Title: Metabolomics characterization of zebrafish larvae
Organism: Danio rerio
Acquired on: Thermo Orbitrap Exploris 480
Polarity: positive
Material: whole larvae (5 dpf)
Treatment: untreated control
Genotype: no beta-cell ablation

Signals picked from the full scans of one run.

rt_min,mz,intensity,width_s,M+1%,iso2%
6.54,127.098,8.5e4,5,-,-
6.54,268.129,8.3e4,9,-,-
6.55,210.110,1.8e5,7,-,-
6.55,186.058,1.2e5,29,-,-
6.55,255.097,8.1e4,21,-,-
6.55,637.189,8.0e4,5,-,-
6.57,153.054,6.7e5,7,8,-
6.57,186.112,3.0e5,6,-,-
6.57,163.109,2.2e5,6,-,-
6.57,197.115,1.9e5,7,-,-
6.57,761.456,1.6e5,6,47,-
6.57,153.041,1.4e5,6,-,-
6.58,162.059,5.0e5,7,-,-
6.58,168.052,3.3e5,6,-,-
6.58,273.121,2.4e5,7,-,-
6.58,219.134,2.0e5,9,-,-
6.58,265.075,1.9e5,8,-,-
6.58,760.224,1.3e5,5,-,-
6.58,300.181,9.5e4,7,-,-
6.58,210.062,9.2e4,7,-,-
6.58,759.220,9.1e4,5,-,-
6.58,175.036,9.0e4,7,-,-
6.58,262.130,7.5e4,11,-,-
6.59,387.112,2.9e5,6,21,-
6.59,655.182,1.8e5,4,34,-
6.59,279.180,1.3e5,7,-,-
6.59,196.021,1.0e5,7,-,-
6.59,341.062,8.3e4,6,-,-
6.59,99.092,8.0e4,24,-,-
6.59,506.206,7.4e4,5,-,-
6.60,82.053,3.9e5,24,-,-
6.60,357.177,2.3e5,5,19,-
6.60,526.153,1.7e5,5,27,-
6.61,192.138,8.6e4,5,-,-
6.61,283.129,8.6e4,7,-,-
6.61,258.109,7.7e4,5,-,-
6.61,275.124,7.3e4,7,-,-
6.62,356.147,7.2e5,5,17,-
6.62,244.154,5.3e5,6,12,-
6.62,345.102,3.8e5,6,21,-
6.62,154.138,3.4e5,7,-,-
6.62,235.108,3.0e5,6,15,-
6.62,218.081,1.7e5,7,-,-
6.62,306.049,1.6e5,6,-,-
6.62,308.146,9.4e4,7,-,-
6.62,174.112,7.9e4,30,-,-
6.63,202.034,3.8e5,9,-,-
6.63,411.125,3.3e5,5,13,-
6.63,526.176,3.1e5,4,25,-
6.63,213.187,3.1e5,5,-,-
6.63,194.118,2.4e5,35,-,-
6.63,314.208,1.9e5,8,-,-
6.63,343.086,1.1e5,6,-,-
6.63,202.073,7.5e4,9,-,-
6.65,157.076,3.1e5,7,-,-
6.65,359.125,1.7e5,24,-,-
6.65,178.123,1.0e5,20,-,-
6.65,170.129,9.4e4,22,-,-
6.65,346.155,9.1e4,5,-,-
6.65,93.086,8.2e4,4,-,-
6.65,339.373,7.7e4,20,-,-
6.66,402.130,5.8e5,5,22,-
6.66,206.094,1.9e5,7,-,-
6.66,189.069,7.4e4,6,-,-
6.67,146.060,3.7e5,6,16,-
6.67,156.040,3.2e5,7,-,-
6.67,346.055,2.0e5,9,-,-
6.67,221.092,1.6e5,7,-,-
6.67,144.081,1.5e5,6,-,-
6.67,409.187,1.3e5,5,-,-
6.67,130.065,1.2e5,7,-,-
6.67,175.086,7.7e4,6,-,-
6.68,497.162,6.3e5,7,19,-
6.68,239.090,3.4e5,8,-,-
6.68,160.037,2.3e5,6,-,-
6.68,170.060,2.1e5,5,-,-
6.68,218.128,1.8e5,7,-,-
6.68,296.149,1.6e5,5,-,-
6.68,198.062,1.5e5,10,-,-
6.68,228.098,1.3e5,8,-,-
6.68,200.104,1.2e5,5,-,-
6.68,194.092,1.2e5,7,-,-
6.68,167.083,1.1e5,3,-,-
6.68,160.076,1.1e5,7,-,-
6.68,240.207,8.0e4,5,-,-
6.69,160.095,4.1e5,7,-,-
6.69,475.180,2.6e5,6,18,-
6.69,176.011,9.9e4,7,-,-
6.69,375.098,7.8e4,6,-,-
6.69,243.053,7.4e4,7,-,-
6.70,220.083,5.4e5,7,-,-
6.70,158.084,3.4e5,7,-,-
6.70,167.083,1.9e5,6,-,-
6.70,403.172,1.7e5,5,-,-
6.70,219.076,1.3e5,7,-,-
6.70,194.067,1.0e5,8,-,-
6.70,227.079,9.8e4,6,-,-
6.70,224.103,8.8e4,6,-,-
6.70,388.135,7.5e4,7,-,-
6.71,261.079,6.9e5,9,-,-
6.71,178.134,5.5e5,5,-,-
6.71,149.060,4.2e5,7,10,-
6.71,86.096,3.1e5,3,-,-
6.71,307.144,3.0e5,5,-,-
6.71,131.049,1.8e5,8,-,-
6.71,262.119,1.5e5,5,-,-
6.71,716.206,1.4e5,7,-,-
6.71,274.176,1.1e5,5,-,-
6.71,261.072,1.0e5,7,-,-
6.71,282.057,9.7e4,10,-,-
6.71,107.049,9.5e4,7,-,-
6.71,330.060,8.5e4,31,-,-
6.71,317.107,7.9e4,5,-,-
6.71,419.153,7.7e4,4,-,-
6.72,176.113,5.3e5,7,-,-
6.72,103.054,1.8e5,7,-,-
6.72,239.113,1.4e5,7,-,-
6.72,441.136,1.3e5,4,-,-
6.74,167.083,1.7e5,4,-,-
6.74,188.092,7.6e4,9,-,-
6.75,181.060,1.0e5,6,-,-
6.76,519.220,4.6e5,5,30,-
6.76,168.090,1.8e5,7,-,-
6.76,430.162,1.7e5,11,-,-
6.76,379.149,1.5e5,6,-,-
6.76,301.096,1.4e5,6,-,-
6.76,541.202,1.4e5,5,-,-
6.76,190.086,1.2e5,7,-,-
6.76,196.047,1.1e5,6,-,-
6.76,294.070,1.0e5,4,-,-
6.76,439.168,7.9e4,6,-,-
6.76,369.112,7.5e4,5,-,-
6.77,136.087,6.7e5,4,-,-
6.77,266.075,4.6e5,5,12,-
6.77,112.051,4.4e5,7,-,-
6.77,330.203,4.2e5,10,16,-
6.77,278.096,3.7e5,4,-,-
6.77,224.092,2.9e5,6,14,-
6.77,89.620,2.2e5,6,-,-
6.77,119.055,2.0e5,5,-,-
6.77,255.111,1.9e5,5,-,-
6.77,116.071,1.6e5,41,-,-
6.77,282.049,1.6e5,4,-,-
6.77,190.012,1.5e5,4,-,-
6.77,89.107,1.4e5,25,-,-
6.77,274.055,1.4e5,5,-,-
6.77,408.180,1.3e5,14,-,-
6.77,210.050,1.2e5,4,-,-
6.77,499.200,1.2e5,4,-,-
6.77,526.153,1.1e5,3,-,-
6.77,487.178,9.7e4,4,-,-
6.77,352.184,9.1e4,7,-,-
6.77,251.137,8.5e4,4,-,-
6.77,200.197,8.5e4,23,-,-
6.78,204.044,2.9e5,6,-,-
6.78,175.119,2.8e5,11,-,-
6.78,259.086,2.6e5,8,-,-
6.78,176.139,1.3e5,5,-,-
6.78,335.128,1.1e5,3,-,-
6.78,233.150,9.5e4,13,-,-
6.78,161.128,7.9e4,16,-,-
6.78,242.186,7.4e4,13,-,-
6.79,276.181,2.3e5,5,18,-
6.79,255.119,1.4e5,7,-,-
6.79,342.170,1.3e5,5,-,-
6.79,176.066,9.9e4,4,-,-
6.80,257.075,4.7e5,4,-,-
6.80,273.048,2.3e5,5,-,-
6.80,272.099,2.0e5,9,-,-
6.80,366.187,1.2e5,5,-,-
6.80,405.123,1.1e5,7,-,-
6.80,296.124,9.9e4,5,-,-
6.80,267.095,8.3e4,3,-,-
6.80,138.116,7.8e4,5,-,-
6.81,126.066,2.0e5,6,-,-
6.81,211.069,1.6e5,5,-,-
6.81,220.087,7.9e4,3,-,-
6.81,227.064,7.8e4,5,-,-
6.83,256.104,5.1e5,5,12,-
6.83,189.087,2.2e5,5,-,-
6.83,359.229,8.9e4,7,-,-
6.84,369.123,3.1e5,5,21,-
6.84,450.106,1.1e5,5,-,-
6.85,142.620,1.9e5,10,-,-
6.85,317.230,1.6e5,13,-,-
6.85,246.145,8.0e4,9,-,-
6.86,428.124,5.4e5,5,15,-
6.86,284.233,4.8e5,11,18,-
6.86,290.135,1.7e5,9,-,-
6.86,180.102,1.0e5,5,-,-
6.86,162.076,7.8e4,8,-,-
6.87,275.160,3.2e5,5,12,-
6.87,219.134,2.1e5,7,-,-
6.87,242.075,1.7e5,7,-,-
6.87,347.117,1.6e5,7,20,-
6.87,169.036,1.5e5,4,-,-
6.87,286.086,1.4e5,5,-,-
6.87,292.053,7.8e4,4,-,-
6.88,149.080,6.0e5,5,-,-
6.88,280.090,2.3e5,5,-,-
6.88,241.082,2.2e5,7,-,-
6.88,147.115,1.4e5,5,-,-
6.88,413.142,1.3e5,5,-,-
6.88,158.117,1.1e5,6,-,-
6.89,389.203,3.5e5,5,15,-
6.89,260.161,1.2e5,5,-,-
6.89,186.112,1.1e5,5,-,-
6.89,277.097,9.4e4,5,-,-
6.89,140.037,7.7e4,5,-,-
6.90,311.098,3.4e5,5,-,-
6.90,306.081,3.2e5,5,-,-
6.90,288.112,1.6e5,5,-,-
6.90,130.086,1.2e5,14,-,-
6.90,199.144,1.2e5,5,-,-
6.92,165.051,8.0e5,37,-,-
6.92,181.028,6.0e5,43,-,-
6.92,189.124,4.1e5,9,12,-
6.92,203.139,3.8e5,14,-,-
6.92,475.276,3.3e5,5,24,-
6.92,224.092,2.8e5,6,-,-
6.92,110.071,2.6e5,3,-,-
6.92,204.028,2.1e5,7,-,-
6.92,158.012,1.5e5,28,-,-
6.92,307.177,1.5e5,5,-,-
6.92,326.208,1.4e5,8,-,-
6.92,92.110,1.3e5,5,-,-
6.92,230.139,1.2e5,6,-,-
6.92,327.072,1.1e5,3,-,-
6.92,175.071,9.7e4,4,-,-
6.92,371.083,8.7e4,16,-,-
6.92,199.060,8.7e4,3,-,-
6.92,168.102,8.7e4,3,-,-
6.92,477.237,7.8e4,3,-,-
6.93,139.119,6.9e5,14,-,-
6.93,140.002,4.1e5,43,-,-
6.93,334.128,2.1e5,5,-,-
6.93,167.070,1.7e5,7,-,-
6.93,330.141,1.5e5,3,-,-
6.93,357.114,1.1e5,3,-,-
6.93,151.075,9.6e4,3,-,-
6.93,213.100,8.2e4,5,-,-
6.93,175.062,7.4e4,3,-,-
6.94,177.078,7.9e5,6,-,-
6.94,132.107,3.4e5,3,-,-
6.94,158.129,1.7e5,13,-,-
6.94,353.120,1.6e5,3,-,-
6.94,461.261,1.6e5,6,-,-
6.94,224.125,1.6e5,4,-,-
6.94,894.480,9.6e4,4,88,-
6.94,83.086,8.7e4,3,-,-
6.95,498.243,1.8e5,5,-,-
6.95,385.183,1.5e5,5,-,-
6.96,431.250,7.6e5,5,18,-
6.96,276.071,5.8e5,7,-,-
6.96,256.141,4.3e5,3,-,-
6.96,363.153,3.2e5,4,-,-
6.96,417.151,2.1e5,5,-,-
6.96,292.044,1.9e5,5,-,-
6.96,316.161,1.9e5,3,-,-
6.96,385.135,1.5e5,5,-,-
6.96,120.066,1.5e5,5,-,-
6.96,176.075,1.4e5,7,-,-
6.96,95.061,1.2e5,14,-,-
6.96,417.136,1.2e5,3,-,-
6.96,154.098,1.1e5,3,-,-
6.97,574.287,2.6e5,6,22,-
6.97,280.078,2.5e5,5,-,-
6.97,395.168,2.2e5,3,-,-
6.97,216.080,2.1e5,3,-,-
6.97,148.043,1.3e5,5,-,-
6.97,378.136,1.0e5,5,-,-
6.98,437.189,6.6e5,5,19,-
6.98,278.065,5.9e5,5,-,-
6.98,196.083,4.4e5,5,-,-
6.98,501.194,3.3e5,3,-,-
6.98,427.156,1.6e5,4,-,-
6.98,170.097,1.5e5,27,-,-
6.98,204.085,1.3e5,3,-,-
6.98,296.056,1.2e5,5,-,-
6.98,515.173,8.1e4,3,-,-
6.99,210.062,3.4e5,7,-,-
6.99,194.068,3.1e5,6,-,-
6.99,241.106,2.9e5,5,-,-
6.99,222.099,2.4e5,5,-,-
6.99,102.055,1.7e5,6,-,-
6.99,479.212,1.3e5,6,-,-
7.01,208.047,5.2e5,5,-,-
7.01,82.053,3.5e5,8,-,-
7.01,237.081,2.7e5,7,-,-
7.01,165.065,1.5e5,5,-,-
7.01,335.218,1.5e5,3,-,-
7.01,433.114,9.3e4,4,-,-
7.01,82.048,8.1e4,4,-,-
7.02,247.058,4.4e5,5,-,-
7.02,253.078,1.2e5,5,-,-
7.02,158.040,9.9e4,7,-,-
7.03,156.072,5.8e5,7,-,-
7.03,379.170,2.0e5,3,-,-
7.03,263.197,1.7e5,5,-,-
7.03,142.035,1.5e5,44,-,-
7.03,346.055,1.5e5,9,-,-
7.03,166.053,1.5e5,7,-,-
7.03,403.139,1.4e5,4,-,-
7.03,242.186,1.4e5,5,-,-
7.04,233.186,6.8e5,5,13,-
7.04,236.163,4.9e5,5,-,-
7.04,116.107,4.6e5,5,-,-
7.04,273.121,4.4e5,5,-,-
7.04,469.324,2.6e5,3,-,-
7.04,450.133,2.0e5,5,-,-
7.04,151.058,1.7e5,5,-,-
7.04,169.093,1.4e5,3,-,-
7.04,176.092,1.3e5,5,-,-
7.04,374.228,1.2e5,13,-,-
7.04,249.181,1.1e5,5,-,-
7.04,414.140,1.0e5,6,-,-
7.04,491.306,9.8e4,3,-,-
7.04,200.077,9.6e4,3,-,-
7.05,287.062,1.1e5,6,-,-
7.06,216.054,1.3e5,5,-,-
7.06,177.055,9.8e4,3,-,-
7.06,316.187,8.7e4,11,-,-
7.06,213.089,8.2e4,3,-,-
7.06,337.148,7.7e4,5,-,-
7.07,261.181,7.2e5,5,-,-
7.07,149.060,4.1e5,5,-,-
7.07,295.129,4.1e5,8,-,-
7.07,153.055,3.0e5,7,-,-
7.07,162.076,2.2e5,7,-,-
7.07,300.108,2.1e5,9,-,-
7.07,183.078,1.8e5,3,-,-
7.08,242.051,1.9e5,3,-,-
7.08,329.182,1.7e5,5,-,-
7.10,261.088,2.2e5,7,-,-
7.10,472.337,1.2e5,7,-,-
7.10,428.132,7.9e4,3,-,-
7.11,384.129,7.1e5,9,-,-
7.11,296.084,4.7e5,4,-,-
7.11,436.186,3.8e5,6,-,-
7.11,223.108,1.7e5,7,-,-
7.11,352.103,1.5e5,7,-,-
7.12,840.190,6.9e5,5,-,-
7.12,183.079,6.1e5,4,-,-
7.12,839.187,3.9e5,5,-,-
7.12,361.140,2.3e5,4,-,-
7.12,91.054,1.9e5,4,-,-
7.12,838.185,1.5e5,5,-,-
7.12,95.049,1.4e5,5,-,-
7.12,206.081,1.4e5,5,-,-
7.12,280.049,1.4e5,5,-,-
7.12,193.072,1.2e5,5,-,-
7.12,286.107,1.1e5,5,-,-
7.12,401.102,8.1e4,3,-,-
7.12,199.081,7.8e4,5,-,-
7.12,181.080,7.7e4,5,-,-
7.13,192.108,4.2e5,7,-,-
7.13,137.079,3.1e5,7,-,-
7.13,150.112,1.4e5,3,-,-
7.13,337.106,1.1e5,4,-,-
7.13,127.020,9.5e4,5,-,-
7.13,175.119,8.7e4,9,-,-
7.14,150.077,6.6e5,5,-,-
7.14,334.140,2.4e5,4,-,-
7.14,107.049,1.9e5,7,-,-
7.14,512.308,1.5e5,11,-,-
7.14,385.132,1.5e5,5,-,-
7.14,200.197,9.9e4,6,-,-
7.14,166.052,9.6e4,7,-,-
7.14,758.569,9.4e4,5,-,-
7.14,360.213,8.3e4,5,-,-
7.15,682.140,4.2e5,3,-,-
7.15,260.161,2.8e5,7,-,-
7.15,773.077,2.2e5,5,-,-
7.15,398.034,2.2e5,5,-,-
7.15,807.154,2.2e5,3,-,-
7.15,174.113,2.0e5,6,-,-
7.15,332.182,1.9e5,8,-,-
7.15,335.091,1.1e5,8,-,-
7.15,297.159,9.9e4,4,-,-
7.15,321.202,7.6e4,4,-,-
7.16,420.180,5.1e5,6,16,-
7.16,148.004,4.6e5,5,-,-
7.16,794.166,1.4e5,5,-,-
7.16,387.036,1.3e5,3,-,-
7.16,277.062,8.9e4,8,-,-
7.16,786.163,8.7e4,4,-,-
7.17,795.170,5.2e5,4,-,-
7.17,158.154,4.6e5,5,-,-
7.17,241.102,3.9e5,5,-,-
7.17,564.230,2.2e5,3,-,-
7.17,501.066,2.1e5,3,-,-
7.17,127.021,1.9e5,3,-,-
7.17,822.228,1.4e5,3,-,-
7.17,562.251,1.3e5,3,-,-
7.17,183.062,1.2e5,32,-,-
7.17,493.131,1.2e5,3,-,-
7.17,277.103,1.2e5,7,-,-
7.17,626.081,1.1e5,3,-,-
7.17,203.086,1.0e5,17,-,-
7.17,798.172,7.7e4,3,-,-
